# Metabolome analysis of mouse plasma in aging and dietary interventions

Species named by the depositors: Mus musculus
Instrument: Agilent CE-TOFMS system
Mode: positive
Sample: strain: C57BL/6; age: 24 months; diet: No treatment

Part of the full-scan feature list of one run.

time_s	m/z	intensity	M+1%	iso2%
1145	64.980	2.8e3	-	-
1147	132.066	5.3e3	-	-
1147	66.841	3.6e3	-	-
1147	297.239	2.7e3	-	-
1151	68.076	2.8e3	-	-
1152	116.996	5.8e3	-	-
1153	66.160	1.3e4	-	-
1153	147.046	2.7e3	-	-
1155	66.917	3.6e3	-	-
1155	67.209	3.2e3	-	-
1155	67.380	2.6e3	-	-
1155	66.024	9.3e3	-	-
1155	93.049	3.1e3	-	-
1156	55.037	1.1e4	-	-
1156	66.973	3.5e3	-	-
1157	66.181	1.3e4	-	-
1157	66.841	3.6e3	-	-
1159	162.990	5.1e3	-	-
1159	307.086	4.3e3	20	-
1159	135.027	3.2e3	-	-
1159	87.079	2.9e3	-	-
1160	153.031	6.6e3	-	-
1161	153.035	6.5e3	-	-
1161	66.545	5.2e3	-	-
1162	66.160	1.3e4	-	-
1162	66.940	3.5e3	-	-
1165	66.024	9.0e3	-	-
1168	66.578	4.8e3	-	-
1169	93.052	3.2e3	-	-
1169	66.455	5.9e3	-	-
1170	66.950	3.5e3	-	-
1173	66.230	8.4e3	-	-
1173	425.219	7.3e3	-	-
1175	135.023	3.5e3	-	-
1175	67.295	2.8e3	-	-
1176	66.181	1.3e4	-	-
1176	162.995	4.5e3	-	-
1177	153.031	6.5e3	-	-
1177	64.984	2.7e3	-	-
1179	297.245	2.6e3	-	-
1180	68.018	4.4e3	-	-
1183	83.149	2.7e3	-	-
1185	55.037	1.1e4	-	-
1186	66.182	1.3e4	-	-
1187	68.023	3.7e3	-	-
1188	67.209	3.0e3	-	-
1189	66.160	1.3e4	-	-
1190	66.531	5.2e3	-	-
1192	67.025	3.4e3	-	-
1193	87.079	3.1e3	-	-
1193	66.024	9.2e3	-	-
1193	66.263	7.7e3	-	-
1195	182.032	3.1e3	-	-
1196	135.027	3.3e3	-	-
1197	116.996	5.1e3	-	-
1197	147.046	2.7e3	-	-
1199	66.559	5.0e3	-	-
1201	135.023	3.1e3	-	-
1201	153.035	6.3e3	-	-
1202	162.995	3.7e3	-	-
1202	83.149	2.6e3	-	-
1203	68.020	4.2e3	-	-
1203	487.366	2.7e3	-	-
1206	66.615	4.8e3	-	-
1206	162.990	4.4e3	-	-
1206	135.027	3.4e3	-	-
1208	66.672	4.3e3	-	-
1208	67.167	3.6e3	-	-
1208	93.051	3.3e3	-	-
1208	67.025	3.2e3	-	-
1209	66.181	1.3e4	-	-
1209	385.298	2.6e3	27	-
1209	107.069	3.5e3	-	-
1209	67.247	2.8e3	-	-
1209	97.212	2.6e3	-	-
1213	425.213	6.2e3	33	-
1213	66.427	5.9e3	-	-
1215	116.996	5.2e3	-	-
1215	311.254	4.8e3	-	-
1217	66.408	6.1e3	-	-
1217	66.733	4.3e3	-	-
1217	64.985	2.7e3	-	-
1217	64.017	3.4e3	-	-
1217	182.033	3.2e3	-	-
1218	153.031	7.3e3	-	-
1219	297.239	2.8e3	-	-
1221	297.245	2.7e3	-	-
1221	147.041	2.6e3	-	-
1224	55.037	1.1e4	-	-
1225	66.521	5.1e3	-	-
1225	87.080	2.6e3	-	-
1227	153.035	7.0e3	-	-
1227	162.995	4.4e3	-	-
1227	135.027	3.7e3	-	-
1227	68.018	4.0e3	-	-
1229	66.738	4.2e3	-	-
1229	66.380	6.3e3	-	-
1231	67.025	3.3e3	-	-
1233	182.033	3.3e3	-	-
1235	311.260	4.2e3	-	-
1235	297.245	2.8e3	-	-
1237	116.991	5.6e3	-	-
1237	66.775	3.9e3	-	-
1237	66.822	3.7e3	-	-
1237	135.023	3.0e3	-	-
1237	83.149	2.7e3	-	-
1238	66.502	5.6e3	-	-
1238	68.022	4.3e3	-	-
1238	182.038	3.1e3	-	-
1239	385.291	2.8e3	-	-
1239	65.864	1.1e4	-	-
1241	66.230	8.4e3	-	-
1241	413.323	3.8e3	-	-
1242	67.233	3.0e3	-	-
1243	66.324	6.9e3	-	-
1243	68.998	5.7e3	-	-
1243	67.026	3.2e3	-	-
1243	55.037	1.1e4	-	-
1243	276.120	3.4e3	-	-
1246	65.789	1.3e4	-	-
1246	182.033	2.9e3	-	-
1249	93.051	3.3e3	-	-
1249	425.212	6.7e3	-	-
1251	66.028	8.7e3	-	-
1251	68.018	4.1e3	-	-
1251	67.290	2.7e3	-	-
1251	66.677	4.3e3	-	-
1253	66.230	8.8e3	-	-
1253	182.033	3.4e3	-	-
1253	66.210	1.3e4	-	-
1253	135.027	3.0e3	-	-
1253	84.077	2.7e3	-	-
1255	116.996	4.7e3	-	-
1256	65.869	1.2e4	-	-
1256	425.213	6.7e3	-	-
1257	83.148	2.8e3	-	-
1257	66.352	6.6e3	-	-
1259	66.160	1.3e4	-	-
1259	311.254	4.8e3	-	-
1261	66.516	5.1e3	-	-
1261	162.991	4.9e3	-	-
1261	66.884	3.5e3	-	-
1261	65.949	9.7e3	-	-
1263	164.984	2.7e3	-	-
1263	135.027	3.1e3	-	-
1265	425.220	7.2e3	28	-
1265	67.171	3.9e3	-	-
1266	147.041	2.9e3	-	-
1267	67.233	3.0e3	-	-
1267	67.332	2.6e3	-	-
1268	55.037	1.1e4	-	-
1268	107.069	4.2e3	-	-
1269	162.995	4.2e3	-	-
1269	93.050	3.1e3	-	-
1269	68.021	3.9e3	-	-
1270	385.298	2.6e3	-	-
1271	153.035	6.2e3	-	-
1274	297.238	2.9e3	-	-
1276	311.254	5.1e3	-	-
1276	93.052	3.2e3	-	-
1276	67.002	3.2e3	-	-
1276	182.033	3.0e3	-	-
1277	97.212	2.7e3	-	-
1278	66.342	6.7e3	-	-
1283	116.996	6.1e3	-	-
1283	87.080	2.7e3	-	-
1284	135.027	3.5e3	-	-
1284	97.216	2.8e3	-	-
1286	66.681	4.4e3	-	-
1286	147.041	3.3e3	-	-
1287	67.218	3.1e3	-	-
1287	68.072	2.7e3	-	-
1288	107.069	3.7e3	-	-
1289	66.775	3.8e3	-	-
1289	83.149	2.9e3	-	-
1289	297.245	2.8e3	-	-
1291	425.219	7.0e3	30	-
1292	68.022	3.9e3	-	-
1292	64.017	3.2e3	-	-
1292	297.238	2.9e3	-	-
1293	66.338	6.8e3	-	-
1293	66.370	6.6e3	-	-
1293	66.723	4.2e3	-	-
1293	66.160	1.3e4	-	-
1293	385.298	2.6e3	-	-
1294	153.030	7.2e3	-	-
1294	162.995	5.3e3	-	-
1294	97.202	2.7e3	-	-
1295	182.033	3.0e3	-	-
1296	66.926	3.7e3	-	-
1297	153.035	7.0e3	-	-
1297	162.990	5.8e3	-	-
1299	197.229	2.6e3	-	-
1301	65.930	1.0e4	-	-
1301	93.050	3.4e3	-	-
1301	135.023	3.2e3	-	-
1301	65.790	1.3e4	-	-
1301	297.245	2.8e3	-	-
1303	66.342	6.6e3	-	-
1303	97.216	2.7e3	-	-
